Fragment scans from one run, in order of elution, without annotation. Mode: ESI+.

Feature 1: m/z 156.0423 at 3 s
ProductMz	int
61.9277	5
72.0742	6
72.9374	40
74.0968	13
113.9639	45
114.9668	7
131.9743	30
156.0419	100

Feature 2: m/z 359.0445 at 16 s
ProductMz	int
62.9822	11
96.9219	2
112.8955	1
114.8932	1
132.0032	10
134.0188	5
138.0527	5
146.0190	5
160.0344	3
175.0452	2
178.0087	2
189.0612	3
199.9906	21
204.0245	14
226.0068	3
243.0324	2
255.0331	9
257.0485	9
269.0484	57
270.0515	2
271.0642	2
283.0277	1
287.0588	15
301.0382	12
313.0371	2
315.0541	5
341.0326	2
359.0441	100

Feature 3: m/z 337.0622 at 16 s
ProductMz	int
61.9743	1
62.9822	3
72.0811	2
80.9480	1
132.0033	18
134.0189	2
138.0526	8
146.0190	6
160.0346	3
164.0296	4
175.0456	9
178.0087	6
182.0429	2
189.0613	2
191.0767	1
203.0768	16
204.0245	30
217.0563	7
221.0528	2
221.0874	6
233.0512	6
235.0676	2
247.0667	7
261.0460	4
265.0648	2
279.0562	18
293.0716	1
337.0619	100

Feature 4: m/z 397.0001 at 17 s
ProductMz	int
80.9482	4
82.9450	1
96.9218	11
104.1069	7
112.8958	4
135.0027	2
140.0685	2
154.9292	1
164.9302	3
169.9855	2
191.0395	1
199.9917	1
215.9651	7
221.0193	8
230.2602	1
280.0926	10
338.9958	4
351.2703	1
396.9958	100

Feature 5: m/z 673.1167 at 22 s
ProductMz	int
55.0399	3
59.9196	3
89.8661	3
204.0244	5
222.2209	3
279.0589	4
315.0798	88
337.0619	100
381.0250	24
419.1506	4

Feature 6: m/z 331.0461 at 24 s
ProductMz	int
56.9653	45
72.9601	6
125.1073	10
142.0179	7
144.0333	6
146.0123	5
156.0339	6
164.0230	13
172.0286	7
181.0651	9
183.0440	5
197.0597	6
199.0392	5
199.0755	27
200.0228	6
201.0546	9
213.0547	5
217.0865	7
225.0549	70
231.0657	8
243.0654	71
245.0450	6
251.0344	6
261.0763	13
269.0446	38
287.0549	100
305.0655	33
331.0499	79

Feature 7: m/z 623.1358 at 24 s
ProductMz	int
56.9653	3
125.1074	2
164.0232	2
181.0661	1
199.0755	5
200.0226	2
201.0547	2
217.0866	2
225.0550	16
231.0653	2
243.0652	20
251.0332	2
261.0761	4
269.0445	12
287.0549	42
305.0655	14
331.0449	100
332.0483	3
349.0555	4

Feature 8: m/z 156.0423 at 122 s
ProductMz	int
56.0642	3
66.0713	4
72.9374	22
74.0967	16
110.0717	4
113.9638	20
114.9644	5
130.0628	6
131.9745	8
139.0032	4
156.0421	100

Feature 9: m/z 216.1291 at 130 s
ProductMz	int
78.9163	4
119.1585	4
157.0260	22
196.9244	4
216.1288	100

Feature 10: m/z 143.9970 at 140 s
ProductMz	int
84.9598	100
97.0074	3
102.9703	26
120.0237	14
120.9806	5
121.9662	4
122.0192	40
134.0121	4

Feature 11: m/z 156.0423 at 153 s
ProductMz	int
72.9374	50
74.0965	12
113.9641	48
114.9658	7
131.9739	11
133.9756	8
156.0423	100

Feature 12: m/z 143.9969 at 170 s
ProductMz	int
56.9653	2
62.9294	2
84.9598	100
97.0074	4
101.0842	2
102.9702	19
120.0238	8
120.9806	8
121.9661	4
122.0192	37
134.0125	3
141.1704	2

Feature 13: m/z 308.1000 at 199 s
ProductMz	int
76.0887	8
91.9136	9
162.9875	7
173.0599	39
188.0467	100
201.0546	17
202.0620	18
260.8513	8
284.1526	8
308.1043	51

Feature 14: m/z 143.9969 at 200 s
ProductMz	int
56.9652	3
62.0652	1
62.9294	2
71.9524	2
84.0090	2
84.9598	100
91.9133	2
97.0074	3
102.9703	20
116.0018	2
120.0235	4
120.9809	7
121.9661	11
122.0192	39
134.0124	3

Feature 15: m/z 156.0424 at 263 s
ProductMz	int
56.9653	6
72.9374	46
73.9380	6
74.0966	12
74.9311	7
90.9478	10
113.9638	59
114.9668	5
115.9638	6
131.9739	29
133.9749	8
145.0990	6
156.0425	100

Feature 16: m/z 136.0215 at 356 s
ProductMz	int
76.9281	5
91.9102	3
93.0700	5
100.1384	3
103.9256	3
107.0856	4
136.0216	100

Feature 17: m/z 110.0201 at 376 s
ProductMz	int
55.9348	1
67.0546	17
68.0579	1
69.0450	2
72.9373	9
77.9989	8
81.0702	2
83.0606	2
86.0063	1
87.0041	100
88.0041	2
90.9475	7
96.0093	15

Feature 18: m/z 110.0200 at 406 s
ProductMz	int
67.0545	6
69.0450	3
72.9373	15
77.9988	6
87.0041	100
89.0144	1
90.9478	5
96.0092	15

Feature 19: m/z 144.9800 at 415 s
ProductMz	int
62.9294	21
80.9401	1
84.9597	1
103.9555	15
121.9661	100
144.9821	3

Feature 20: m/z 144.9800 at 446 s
ProductMz	int
62.9295	20
80.9394	1
103.9555	14
121.9661	100
144.9821	3

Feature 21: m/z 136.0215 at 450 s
ProductMz	int
87.8832	3
94.8997	5
97.8908	3
101.9847	3
109.0765	7
118.9665	3
128.8286	3
136.0216	100

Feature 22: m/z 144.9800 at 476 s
ProductMz	int
62.9294	21
103.9555	16
121.9661	100
122.9697	1
144.9822	3

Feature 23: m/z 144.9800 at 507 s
ProductMz	int
62.9294	20
80.9394	1
103.9555	15
121.9660	100
144.9820	3

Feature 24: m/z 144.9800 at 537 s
ProductMz	int
62.9295	20
80.9395	1
103.9556	14
121.9662	100
144.9823	4

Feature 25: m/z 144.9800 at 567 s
ProductMz	int
62.9295	22
103.9557	13
121.9662	100
144.9823	3

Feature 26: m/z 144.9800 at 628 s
ProductMz	int
62.9294	17
103.9553	22
108.1207	3
120.9655	3
121.9661	100

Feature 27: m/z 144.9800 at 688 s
ProductMz	int
62.9294	20
103.9556	15
120.9646	2
121.9661	100
144.9822	3

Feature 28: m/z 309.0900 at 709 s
ProductMz	int
86.8952	2
90.9767	9
121.9660	2
186.9931	2
210.0086	4
227.0350	11
228.0189	8
229.0146	10
268.0617	100
309.0875	7

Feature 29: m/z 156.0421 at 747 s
ProductMz	int
72.9374	89
73.9382	6
74.0967	12
90.9477	36
96.9376	8
113.9638	94
114.9650	13
115.9640	34
131.9742	41
132.9584	9
132.9768	7
142.9675	12
156.0419	100

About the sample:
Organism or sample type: Mus musculus
Instrument: Q Exactive
Preparation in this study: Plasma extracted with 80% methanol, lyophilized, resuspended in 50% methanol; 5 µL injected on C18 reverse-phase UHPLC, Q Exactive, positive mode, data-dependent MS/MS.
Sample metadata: treatment: vehicle (borate-buffered saline); social defeat: no (home cage control); material: blood plasma; strain: C57BL/6N; setting: chronic disruption of rhythms; time: day 64; method: C18 reverse phase, positive mode, Q Exactive; latitude and longitude as deposited: 40.10 N, 107.25 W
Project: ONR Primary - plasma
